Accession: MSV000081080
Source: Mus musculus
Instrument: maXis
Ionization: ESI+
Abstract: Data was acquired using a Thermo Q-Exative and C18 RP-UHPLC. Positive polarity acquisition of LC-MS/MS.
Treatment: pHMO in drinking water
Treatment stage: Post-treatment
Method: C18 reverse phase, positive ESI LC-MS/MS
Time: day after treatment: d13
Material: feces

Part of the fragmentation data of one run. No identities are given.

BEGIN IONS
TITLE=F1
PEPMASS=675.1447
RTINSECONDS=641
525.3522 519
518.3482 470
489.8238 353
489.3289 540
467.3094 409
460.8099 404
460.3068 851
447.2981 581
438.2943 570
433.2857 351
431.7863 385
431.2822 861
409.2727 641
402.2618 600
389.2559 494
380.2486 497
375.2398 445
373.2416 999
313.2010 485
233.1761 365
175.1337 353
117.0922 362
END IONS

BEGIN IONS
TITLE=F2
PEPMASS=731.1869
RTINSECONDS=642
731.1864 999
683.4885 12
683.1480 31
682.8204 60
682.4891 48
682.1486 47
679.4905 10
621.4422 9
563.3961 10
518.3591 11
511.3547 9
504.3466 13
496.8418 9
491.3374 9
475.3230 11
453.3049 9
447.3034 14
446.2997 13
409.2763 10
359.2238 11
175.1387 13
117.0947 9
END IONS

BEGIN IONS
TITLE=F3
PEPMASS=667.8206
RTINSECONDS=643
667.8206 999
622.4504 7
621.4452 14
563.4023 10
525.3742 8
505.3589 13
503.3463 8
496.8541 11
496.3511 17
467.8297 11
467.3309 11
447.3136 21
439.3135 8
438.8104 8
438.3086 19
409.2856 17
389.2706 17
380.2626 8
371.2568 9
331.2251 10
255.1717 7
117.0957 10
END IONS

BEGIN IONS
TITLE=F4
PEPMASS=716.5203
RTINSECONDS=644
716.5204 999
714.9977 18
713.5156 17
697.5150 24
696.8395 21
682.4877 19
682.2302 15
668.8237 26
668.4897 37
668.1514 114
667.8177 77
667.4839 60
511.3491 18
482.3360 19
453.3170 35
438.3048 18
429.3033 22
424.2938 15
371.2649 17
357.2353 17
186.1345 25
117.0975 15
END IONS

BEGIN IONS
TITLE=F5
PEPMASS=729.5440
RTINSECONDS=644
726.5206 135
726.1886 140
725.8477 161
683.1624 319
682.8290 402
682.4920 725
682.1586 999
679.4963 165
563.4023 142
562.3960 128
505.3578 139
504.3530 181
475.3284 146
467.8284 202
467.3304 214
453.3143 166
447.3131 204
446.3030 132
438.8098 158
389.2683 163
388.2621 168
215.1548 131
END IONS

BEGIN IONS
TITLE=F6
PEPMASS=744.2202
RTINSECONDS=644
741.2000 770
740.5269 601
737.5256 853
697.1725 868
696.8381 629
668.1483 521
621.4545 621
563.4041 514
562.3929 526
507.3354 621
505.3555 521
497.3387 632
468.3188 634
467.3246 999
439.3015 919
438.8053 606
438.3018 511
409.2847 773
381.2545 647
380.2599 508
333.2043 514
133.0917 550
END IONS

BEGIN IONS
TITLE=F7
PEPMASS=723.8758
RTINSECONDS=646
722.1937 196
682.4965 430
682.1639 336
668.8283 194
668.4995 503
668.1559 510
667.8259 999
667.4911 724
591.4243 184
562.3989 226
533.3759 269
453.3153 232
447.3231 190
446.3091 200
417.2881 295
409.2855 234
405.2666 202
388.2589 284
380.2747 219
359.2432 219
255.1700 239
133.0913 193
END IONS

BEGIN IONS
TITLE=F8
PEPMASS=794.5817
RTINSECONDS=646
794.5789 999
791.9092 36
750.5569 23
746.8836 43
746.5415 67
746.2086 94
745.8792 149
745.5483 92
741.1871 41
740.5253 25
730.8688 25
717.1879 25
716.1978 29
682.5034 28
682.1662 33
668.1576 33
667.8242 25
667.4792 43
653.4388 26
490.3380 37
424.2924 29
117.0973 25
END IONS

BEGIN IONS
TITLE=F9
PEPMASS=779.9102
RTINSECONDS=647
779.9107 999
732.5432 37
732.2204 48
731.8806 126
731.5454 170
731.2111 176
730.8762 152
716.2035 31
668.5010 47
668.1724 73
667.8308 119
667.4905 78
606.4455 32
511.3745 31
504.3589 35
497.8550 33
439.3098 33
432.2963 37
417.7872 32
417.2935 42
157.1292 32
115.0830 60
END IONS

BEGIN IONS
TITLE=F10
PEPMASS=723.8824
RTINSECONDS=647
721.8625 180
701.5228 222
682.8436 211
682.5035 216
682.1775 275
668.5000 668
668.1740 277
667.8303 960
667.4962 999
533.8896 158
511.3608 192
475.3372 262
447.3234 193
446.3115 234
438.8150 170
438.3120 164
417.2897 222
409.2931 177
405.2690 261
389.2793 158
388.7660 174
344.2411 162
END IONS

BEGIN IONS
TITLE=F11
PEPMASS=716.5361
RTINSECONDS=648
716.5368 999
709.5158 9
679.5066 8
668.5016 14
668.1678 23
667.8373 30
667.4991 20
554.4034 10
540.3889 9
525.3854 9
496.3683 9
482.3494 13
477.3361 8
467.3385 8
453.3250 15
447.3245 11
438.8163 11
438.3158 9
419.2915 10
409.2948 8
366.2545 8
361.2459 8
END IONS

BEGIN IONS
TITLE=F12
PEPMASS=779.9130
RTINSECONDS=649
779.9128 999
778.0751 23
737.5554 23
732.5477 34
732.2125 34
731.8765 55
731.5440 113
731.2114 92
730.8755 88
716.5356 29
716.1996 32
668.5043 37
667.8367 65
667.4985 54
467.3377 21
432.2921 24
417.2829 21
402.2844 22
374.2478 23
310.7374 21
157.1097 25
115.0808 23
END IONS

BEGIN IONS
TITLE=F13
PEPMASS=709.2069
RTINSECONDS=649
707.5178 177
668.1703 286
667.8335 815
667.4962 999
535.3773 270
525.3848 184
511.3696 299
482.8478 159
467.3367 250
460.3343 189
453.8234 273
453.3256 409
438.3139 171
431.3077 167
424.3007 339
419.2900 160
409.2958 287
395.2849 245
389.2784 232
366.2528 206
351.2515 163
117.0990 156
END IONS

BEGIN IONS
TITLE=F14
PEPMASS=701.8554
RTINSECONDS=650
701.8558 999
682.4992 35
682.1693 19
665.4850 12
563.4111 21
547.3969 17
491.3486 16
489.3502 17
467.8382 14
467.3416 22
460.3324 23
447.3239 20
438.3131 16
433.3060 20
431.3026 25
402.2829 20
317.2140 16
233.1913 16
186.1351 14
175.1436 14
157.1115 17
117.0972 18
END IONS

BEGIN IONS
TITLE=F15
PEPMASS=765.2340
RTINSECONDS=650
765.2329 999
762.5739 23
745.8781 35
717.5366 28
717.1980 118
716.8661 190
716.5312 195
716.1998 144
667.8301 35
667.5049 21
662.9866 22
651.4593 26
649.4606 22
475.3365 22
453.8151 23
452.3225 22
424.2955 26
419.2814 40
417.2888 22
395.2807 32
352.2414 30
117.0987 31
END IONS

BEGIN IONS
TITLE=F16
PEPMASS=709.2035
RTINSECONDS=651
668.1644 307
667.8312 440
667.4987 999
540.3893 280
518.3827 295
511.3657 198
505.3668 200
477.3362 232
460.8377 280
460.3303 237
453.3206 248
447.3160 258
424.3010 264
419.2901 205
409.7932 220
409.2911 288
395.7834 227
395.2758 229
389.2765 257
366.2529 201
205.1558 194
117.0980 196
END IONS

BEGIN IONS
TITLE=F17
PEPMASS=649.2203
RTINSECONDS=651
649.2173 999
647.5166 120
647.4670 124
646.4784 78
645.7169 82
577.4210 139
569.3998 95
542.3755 70
534.3587 84
511.8701 72
453.3354 121
449.3017 71
447.3208 74
439.2997 103
438.3057 71
403.2828 76
395.3219 73
359.8990 72
177.1201 130
117.0994 77
99.0850 78
94.9902 76
END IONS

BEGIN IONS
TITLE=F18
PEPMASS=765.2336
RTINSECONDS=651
765.2344 999
723.5338 16
717.5394 31
717.1955 66
716.8671 123
716.5339 121
716.2002 87
702.1945 18
701.5237 16
667.8272 22
540.3887 17
482.3458 16
461.3210 17
453.3130 17
446.3128 17
439.3112 15
402.2899 23
395.2535 20
391.2502 25
388.2647 17
380.7744 16
230.1602 15
END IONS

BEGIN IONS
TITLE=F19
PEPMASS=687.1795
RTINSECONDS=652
687.1808 999
683.8235 25
683.4830 32
670.9761 25
668.4949 39
668.1676 88
667.8289 174
667.4961 229
649.7248 29
621.4633 32
563.4113 29
554.4069 25
549.3904 33
505.3615 41
447.3168 32
445.3093 24
409.2933 30
389.2817 25
387.2596 28
233.1858 31
117.1006 26
115.0824 30
END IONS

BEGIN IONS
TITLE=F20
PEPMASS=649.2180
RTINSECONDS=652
649.2216 999
603.7750 52
585.9035 55
505.3634 79
504.8531 49
498.6934 51
497.3447 79
496.3565 50
490.3557 79
487.3535 49
482.3360 66
470.6982 53
441.2829 50
425.3132 55
424.3040 77
402.7863 49
389.2687 81
361.2313 61
360.7333 53
349.1975 59
144.0868 90
108.0911 59
END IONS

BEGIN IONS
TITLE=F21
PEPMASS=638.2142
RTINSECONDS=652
638.2098 999
622.9616 72
607.4492 60
601.9397 67
584.5425 70
578.9085 61
548.3698 58
533.8355 61
533.3772 94
525.3900 93
519.3644 64
512.3708 62
483.3330 63
440.6525 71
403.7651 73
402.7843 59
394.6902 64
195.1601 65
163.0077 86
158.9757 101
133.0915 64
115.0814 102
END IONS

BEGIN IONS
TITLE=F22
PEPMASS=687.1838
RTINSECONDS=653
687.1830 999
685.5004 58
679.5067 25
668.5007 18
668.1668 39
667.8324 54
667.5019 52
621.4661 27
612.4407 14
554.4083 14
505.3712 21
496.3701 34
467.3381 34
447.3204 22
438.3164 20
409.2919 19
389.2766 18
380.2777 17
371.2678 18
331.2234 17
244.1858 21
175.1445 18
END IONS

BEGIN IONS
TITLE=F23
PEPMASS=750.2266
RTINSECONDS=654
750.2266 999
748.2303 26
746.5514 28
744.4212 22
731.2108 21
730.8740 25
708.2672 25
703.1967 30
702.8633 45
702.5314 149
702.1929 181
701.8588 197
701.5245 123
679.4987 22
638.4616 21
554.4138 20
467.8409 31
446.8086 22
438.3197 20
417.2964 28
395.7889 21
388.2646 31
END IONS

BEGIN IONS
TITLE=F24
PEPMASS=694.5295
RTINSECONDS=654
665.4796 507
554.9144 708
548.4059 490
525.3833 505
518.3822 468
505.3667 572
496.3679 671
467.8454 484
467.3438 863
460.3316 466
447.3229 745
433.3082 560
431.8149 538
431.3085 999
409.7899 478
409.2924 888
402.2870 917
389.2766 468
373.2612 685
313.2209 500
157.1333 470
117.0979 564
END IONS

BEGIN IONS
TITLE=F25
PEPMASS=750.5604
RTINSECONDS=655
750.5612 999
718.7641 13
703.1921 13
702.8691 15
702.5284 44
702.1959 97
701.8568 104
701.5278 73
687.1808 13
564.4207 16
525.3844 14
505.3711 33
504.3638 15
475.8347 14
463.3269 14
447.3266 24
438.3173 15
409.2950 19
375.2562 13
359.2523 15
351.2538 16
117.0990 20
END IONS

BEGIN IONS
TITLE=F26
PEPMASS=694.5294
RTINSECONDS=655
692.5089 588
525.8931 411
518.3763 411
496.3599 503
491.3539 752
489.8541 538
489.3541 748
467.3376 925
460.8315 423
460.3315 622
447.3181 748
438.3159 999
433.3071 842
431.3076 742
409.7956 572
409.2953 554
402.2851 600
380.2725 762
364.2582 417
351.2497 405
117.0996 488
99.0869 429
END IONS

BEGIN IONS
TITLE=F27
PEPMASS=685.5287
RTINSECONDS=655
682.8419 311
682.7421 330
682.5046 429
682.1748 502
679.5052 475
621.4605 484
564.4150 342
563.4154 321
525.3853 338
505.3696 371
496.8655 355
467.3405 532
447.3210 520
438.3175 999
409.7984 394
409.2973 450
389.2766 852
380.2707 423
313.2190 387
244.1824 308
175.1462 350
117.0989 347
END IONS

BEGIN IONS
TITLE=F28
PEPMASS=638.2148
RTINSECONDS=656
638.2137 999
634.7083 148
625.4255 135
619.3958 138
591.4230 135
556.8908 191
527.8549 155
525.3803 174
490.3408 141
475.3388 111
468.3216 121
455.3300 109
447.3226 117
427.1253 124
402.2790 220
401.9482 114
389.2882 115
354.2503 111
161.1269 163
157.1313 118
117.1016 117
115.0795 120
END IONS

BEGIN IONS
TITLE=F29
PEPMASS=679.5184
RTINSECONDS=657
603.4461 243
583.4386 298
563.4130 271
554.4041 392
545.4022 260
505.3663 361
496.3639 760
467.8383 363
467.3424 999
447.3202 887
439.3160 393
438.8170 555
438.3157 574
409.7971 280
409.2957 660
389.2774 776
380.2717 557
371.2669 451
351.2466 511
331.2298 241
175.1457 318
157.1154 317
END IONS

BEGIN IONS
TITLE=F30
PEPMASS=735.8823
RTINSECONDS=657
735.8838 999
716.8698 59
716.5368 41
716.2006 44
688.1843 32
687.8476 52
687.5147 190
687.1813 167
686.8459 98
685.7487 19
685.4963 31
621.4629 21
554.4105 22
467.3440 28
453.3267 19
438.3191 29
389.2704 22
371.3091 21
366.7653 24
186.1315 21
117.1015 18
115.0832 26
END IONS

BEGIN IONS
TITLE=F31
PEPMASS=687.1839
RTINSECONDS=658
687.1845 999
685.4963 15
679.5066 16
621.4595 10
563.4146 11
554.9063 6
554.4100 7
525.8893 6
505.3695 9
496.8633 9
496.3632 12
467.8457 7
467.3401 15
447.3219 17
438.3167 10
409.2913 12
389.2765 7
380.7737 7
380.2722 10
371.2656 8
351.2471 10
175.1439 6
END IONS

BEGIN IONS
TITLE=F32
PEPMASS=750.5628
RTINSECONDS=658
750.5623 999
708.0203 9
702.5312 12
702.1982 43
701.8588 40
701.5247 26
687.5151 13
686.8406 11
679.5071 13
622.4670 9
563.4188 11
533.3846 15
504.3621 11
475.3376 17
446.3153 12
419.2915 11
417.7974 11
409.2957 9
388.2708 11
359.2473 12
347.2276 12
233.1880 9
END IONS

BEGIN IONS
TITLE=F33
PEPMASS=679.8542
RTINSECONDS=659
554.4092 343
525.3877 414
505.3695 581
496.8683 346
496.3615 670
467.8422 403
467.3402 740
448.3266 386
447.3225 694
438.8197 407
438.3183 771
409.7954 476
409.2935 999
389.2778 680
380.7728 507
380.2732 694
351.2491 348
331.2319 378
322.2265 309
313.2212 424
175.1471 323
117.0994 432
END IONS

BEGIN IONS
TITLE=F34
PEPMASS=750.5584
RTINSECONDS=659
750.5587 999
702.5226 15
702.1835 30
701.8528 29
701.5196 23
695.4957 12
679.5037 10
637.4446 12
621.4577 17
563.4079 14
562.3899 11
533.3856 12
511.3645 12
504.3558 21
475.3372 15
467.3399 12
447.3198 15
446.3159 11
438.3148 21
405.2787 13
380.2680 17
117.0994 11
END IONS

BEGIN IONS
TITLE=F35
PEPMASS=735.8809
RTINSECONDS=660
735.8825 999
709.5121 14
688.5171 12
688.1824 24
687.8479 41
687.5157 104
687.1772 98
686.8470 66
679.4971 14
563.4165 12
540.8985 11
511.3626 11
505.3687 12
496.3627 22
453.8328 13
447.3188 14
438.3145 14
424.3037 13
419.2894 14
395.7835 12
395.2783 13
115.0845 12
END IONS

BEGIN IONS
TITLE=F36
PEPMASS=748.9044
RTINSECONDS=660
745.8921 286
745.5452 285
745.2103 198
737.5452 256
702.5280 371
702.1905 765
701.8545 822
701.5237 999
563.4085 224
525.3880 267
505.3610 232
504.8712 213
467.8445 211
467.3399 248
446.3121 336
429.3116 198
417.7853 255
417.2908 322
409.2913 201
388.2721 260
380.2727 207
359.2502 210
END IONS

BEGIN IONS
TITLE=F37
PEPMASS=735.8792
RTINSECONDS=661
735.8799 999
733.7677 12
709.5125 13
688.1819 20
687.8511 34
687.5101 80
687.1759 76
686.8401 57
569.4062 13
563.4071 12
511.3609 25
489.3518 12
482.3447 31
467.3404 15
447.3170 18
438.3127 18
424.2956 17
419.2841 16
395.7692 24
395.2693 12
337.2320 12
115.0848 13
END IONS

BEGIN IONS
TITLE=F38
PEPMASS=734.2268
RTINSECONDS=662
688.1798 128
687.8474 298
687.5115 620
687.1783 999
686.8441 775
651.4595 88
621.4579 99
563.4074 108
540.3868 86
511.8674 84
496.3597 88
477.3322 94
467.8385 88
453.8242 83
447.3174 137
438.8112 98
438.3152 133
424.2963 152
419.2852 105
409.2973 87
389.2749 83
361.2380 89
END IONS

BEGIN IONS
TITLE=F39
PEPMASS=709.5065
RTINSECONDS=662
707.7552 60
707.5111 84
707.1946 66
706.9285 41
706.8476 81
706.5258 181
706.1931 111
705.9479 33
705.8561 38
705.5285 41
688.8265 53
688.5179 39
688.1796 196
687.8489 392
687.6373 40
687.5114 873
687.1757 999
687.0941 51
687.0484 39
686.9502 42
686.8442 870
668.5606 33
END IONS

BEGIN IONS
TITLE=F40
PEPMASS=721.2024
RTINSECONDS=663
721.2007 999
719.2716 27
719.0157 30
718.7647 26
718.5085 26
707.5226 28
702.1816 52
701.8593 65
701.5219 118
686.4858 27
583.4186 30
563.4098 29
525.3805 28
467.3345 40
460.8365 29
431.8123 29
409.7962 26
373.2589 35
371.2502 27
186.1333 26
166.1353 26
117.0971 28
END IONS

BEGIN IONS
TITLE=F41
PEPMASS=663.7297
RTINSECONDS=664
663.7285 999
661.9691 70
652.8261 96
649.4526 74
644.2802 69
637.4398 65
627.4667 65
592.4172 76
569.4258 72
555.3860 135
541.3715 114
506.3513 64
476.3366 81
464.6536 64
453.8197 76
410.2731 64
406.9542 65
388.2726 64
225.1288 64
158.1067 65
115.0801 63
END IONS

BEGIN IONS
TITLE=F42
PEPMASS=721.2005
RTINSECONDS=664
721.2003 999
719.1331 14
718.7947 14
702.1859 14
701.8519 20
701.5123 18
685.7359 19
665.4796 15
621.4503 15
505.3531 18
496.8520 15
496.3612 20
447.3228 14
433.3010 17
431.2982 14
409.2910 18
389.2750 14
380.2661 17
375.2604 13
313.2163 16
175.1463 14
117.0976 31
END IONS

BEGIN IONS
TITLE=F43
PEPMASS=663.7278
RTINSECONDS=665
663.7325 999
650.8666 74
649.4700 60
619.5388 62
606.4316 60
520.8399 65
512.3583 74
505.3501 89
475.3445 96
474.3339 59
453.3241 61
446.3105 91
438.8086 60
431.3033 70
424.3037 70
410.7917 58
402.9455 68
395.9358 63
363.2177 64
349.2400 63
313.7203 63
197.1301 85
END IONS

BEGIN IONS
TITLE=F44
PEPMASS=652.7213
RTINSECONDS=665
652.7233 999
650.9500 140
650.4901 127
649.2099 108
591.4158 160
555.8874 114
526.3648 115
519.3594 173
512.8629 116
512.3588 218
511.3692 181
505.3639 138
482.3340 112
468.3202 115
410.7527 111
402.2541 111
391.2666 131
367.2547 106
308.2059 122
165.1092 122
108.0946 132
81.0779 151
END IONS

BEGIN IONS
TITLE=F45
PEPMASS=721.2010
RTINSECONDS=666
721.2012 999
701.5098 21
680.5004 11
679.5113 13
665.4859 11
621.4548 10
607.4340 10
605.4424 13
518.8735 13
505.3633 12
489.8455 11
467.3433 12
460.3293 15
438.8153 11
433.3041 11
431.3064 17
402.2830 16
389.2735 11
380.7733 13
380.2708 13
375.2602 12
371.2592 13
END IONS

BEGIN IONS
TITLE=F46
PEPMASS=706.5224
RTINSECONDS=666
706.5226 999
703.1908 30
687.8422 55
687.5074 83
687.1747 277
686.8409 223
679.4891 25
663.9711 22
505.3621 28
496.3604 45
467.3371 30
447.3190 27
438.3136 37
429.3084 29
409.2896 34
380.2744 30
371.2578 26
351.2478 23
273.2029 25
255.1689 22
186.1340 33
157.1113 37
END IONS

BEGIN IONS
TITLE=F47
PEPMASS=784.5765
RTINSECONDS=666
784.5759 999
769.1404 22
738.5372 22
736.8825 40
736.5465 50
736.2132 116
736.1199 24
735.8723 179
735.5398 112
721.1931 32
687.1773 30
640.9482 21
569.9133 22
504.8398 30
497.3414 30
468.3203 30
460.3240 30
453.3197 27
439.8058 25
438.3102 25
410.2902 22
409.2925 24
END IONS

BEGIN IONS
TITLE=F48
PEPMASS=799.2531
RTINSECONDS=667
799.2536 999
750.8813 31
750.5626 63
736.2444 68
735.8865 45
735.5491 28
735.1926 33
721.1978 37
720.8652 34
706.5427 32
687.5089 72
687.1685 41
686.8387 35
680.5021 27
679.4982 31
665.4755 35
549.3792 28
519.3635 32
461.3100 31
453.3174 27
389.2701 36
377.2366 26
END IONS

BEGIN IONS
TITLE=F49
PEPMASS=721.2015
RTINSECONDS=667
721.2012 999
665.4802 10
621.4543 11
607.4384 10
576.4146 9
518.3711 11
496.3561 13
467.3365 22
460.3259 13
447.3177 15
438.3130 12
433.3058 11
431.8081 12
431.3087 10
409.2924 11
402.2783 17
389.2734 12
380.7682 11
380.2699 9
375.2574 14
331.2281 12
299.2016 9
END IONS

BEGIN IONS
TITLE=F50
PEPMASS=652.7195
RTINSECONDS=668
652.7196 999
649.3068 54
649.1228 55
642.4592 55
641.3209 54
584.4247 59
555.8870 55
524.3937 55
504.8565 61
483.3321 58
455.9751 58
439.3035 75
431.2895 61
425.3054 77
407.2868 64
403.7718 58
401.2710 57
387.2635 55
367.9180 69
343.2288 61
216.1666 58
188.1166 53
END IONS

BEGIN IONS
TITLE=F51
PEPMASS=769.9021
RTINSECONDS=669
769.9024 999
768.2112 24
766.2220 30
765.9182 26
753.5489 23
750.5746 29
737.5282 23
722.2050 46
721.8713 57
721.5314 141
721.1997 163
721.1096 21
720.8641 100
706.5309 21
706.1852 27
679.5035 34
562.4083 22
533.8661 35
525.3878 23
491.3404 22
482.8423 37
380.2748 23
END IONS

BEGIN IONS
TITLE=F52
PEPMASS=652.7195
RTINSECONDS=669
652.7215 999
648.8793 54
628.4489 56
554.8981 55
536.3749 69
498.3215 53
494.6671 90
489.0061 55
460.3407 67
454.2911 57
445.9695 59
424.3050 62
419.2732 56
409.2955 55
396.4508 53
387.2737 59
339.2258 60
338.7170 55
315.2113 56
261.1299 52
END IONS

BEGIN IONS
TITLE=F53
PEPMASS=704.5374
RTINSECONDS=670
702.1839 313
701.8502 637
701.5164 348
679.4988 448
621.4581 413
554.9030 304
554.4070 417
525.3812 501
496.3633 519
467.8328 304
467.3376 508
466.3297 303
447.3214 450
438.8152 316
438.3132 999
437.3021 330
409.2907 521
389.2711 768
380.7698 434
351.2455 381
313.2139 339
186.1331 389
END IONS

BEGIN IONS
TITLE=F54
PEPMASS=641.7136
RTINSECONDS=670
641.7129 999
638.4565 84
591.4221 121
583.4142 103
570.3891 80
533.3726 82
519.8644 83
512.6823 82
473.5675 77
468.3128 83
445.6505 90
430.2907 80
424.2978 116
419.2855 78
397.2667 81
380.7679 82
373.2620 77
366.2379 80
359.2371 77
329.8810 87
291.1582 78
163.0085 94
END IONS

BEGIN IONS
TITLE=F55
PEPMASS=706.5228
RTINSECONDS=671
706.5223 999
680.4966 9
679.4968 19
621.4553 17
563.4068 11
525.3754 15
505.3603 14
496.8575 20
496.3553 14
467.8372 13
467.3408 17
447.3185 20
438.8129 15
438.3123 20
409.7901 12
409.2897 18
380.7635 9
380.2658 18
351.2437 11
313.2134 12
175.1424 8
117.0977 9
END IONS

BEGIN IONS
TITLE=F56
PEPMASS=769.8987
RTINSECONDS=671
769.8996 999
765.0025 19
722.1993 61
721.5277 104
721.1984 65
720.8624 65
710.5101 20
706.1928 43
612.4573 19
562.3972 20
554.8997 21
554.4037 19
533.3818 20
525.3774 19
447.3172 20
417.2888 24
409.2882 21
389.2677 19
380.2639 25
371.2683 20
233.1877 19
117.0969 25
END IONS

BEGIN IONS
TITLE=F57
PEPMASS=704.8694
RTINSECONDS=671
701.5201 393
679.5025 681
621.4485 404
563.4075 532
554.9007 476
554.4005 390
525.3801 479
505.3621 784
496.3533 633
467.8397 421
467.3322 918
448.3215 431
447.3175 650
438.8125 397
438.3118 733
409.2905 999
389.2711 480
380.2668 579
351.2445 531
342.2364 399
186.1364 498
117.0957 447
END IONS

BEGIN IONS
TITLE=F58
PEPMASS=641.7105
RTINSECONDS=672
641.7097 999
639.4322 68
639.0854 79
598.4222 68
566.4055 75
490.3359 93
489.3388 67
483.3386 103
482.3759 74
447.3198 85
379.2553 70
373.2428 93
371.0692 73
329.2198 67
327.2497 70
305.1745 66
230.1157 78
202.1460 66
177.1186 66
175.1424 110
99.0920 80
87.0517 66
END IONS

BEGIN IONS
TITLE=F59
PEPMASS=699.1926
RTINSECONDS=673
679.4980 537
554.9127 445
554.3989 622
525.3829 585
505.3627 475
497.3618 539
496.8588 418
496.3547 902
467.8318 668
467.3333 952
447.3129 722
438.3145 699
409.7896 498
409.2916 999
389.2720 601
371.2608 414
351.2468 575
331.2257 699
313.2160 636
186.1310 606
175.1413 416
117.0968 580
END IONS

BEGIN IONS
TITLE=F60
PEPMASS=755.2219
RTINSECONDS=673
755.2214 999
736.2062 33
735.5372 40
707.8510 45
707.5245 62
707.1913 152
706.8539 300
706.5213 311
706.1835 221
679.5090 33
569.8971 35
540.3831 31
496.3482 34
482.3494 36
467.3364 31
453.3177 33
438.3163 40
431.2901 30
424.3002 31
395.2641 33
351.2392 30
186.1384 34
END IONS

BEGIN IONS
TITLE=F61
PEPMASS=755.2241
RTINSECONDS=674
755.2248 999
753.5776 18
736.2053 22
735.8685 16
735.5400 21
711.0172 30
707.5251 45
707.1925 77
706.8577 146
706.7892 16
706.5244 147
706.1893 87
687.4985 19
554.9023 22
540.3915 36
482.3312 21
477.3308 20
467.3245 20
460.3361 16
453.3180 27
409.2911 21
389.2722 23
END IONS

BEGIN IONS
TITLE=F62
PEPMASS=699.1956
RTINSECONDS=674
679.4991 365
563.4043 312
554.4004 317
525.8824 384
525.3805 353
505.3672 526
496.8564 464
496.3589 418
467.8444 338
467.3360 880
447.3164 613
438.8138 334
438.3116 999
409.2890 975
389.2709 658
380.2674 738
351.2431 502
342.2372 373
233.1900 306
186.1330 389
175.1421 442
117.0973 379
END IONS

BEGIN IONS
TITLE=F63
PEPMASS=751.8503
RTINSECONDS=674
708.1888 63
707.8564 80
707.5217 72
707.1954 314
706.8563 703
706.5224 999
706.1862 769
705.6946 59
569.4078 69
540.3779 79
511.3646 93
482.3385 56
467.3396 73
453.8216 74
453.3190 65
452.3074 56
431.3115 55
424.2946 89
409.2878 76
238.8404 60
147.1106 70
117.0986 56
END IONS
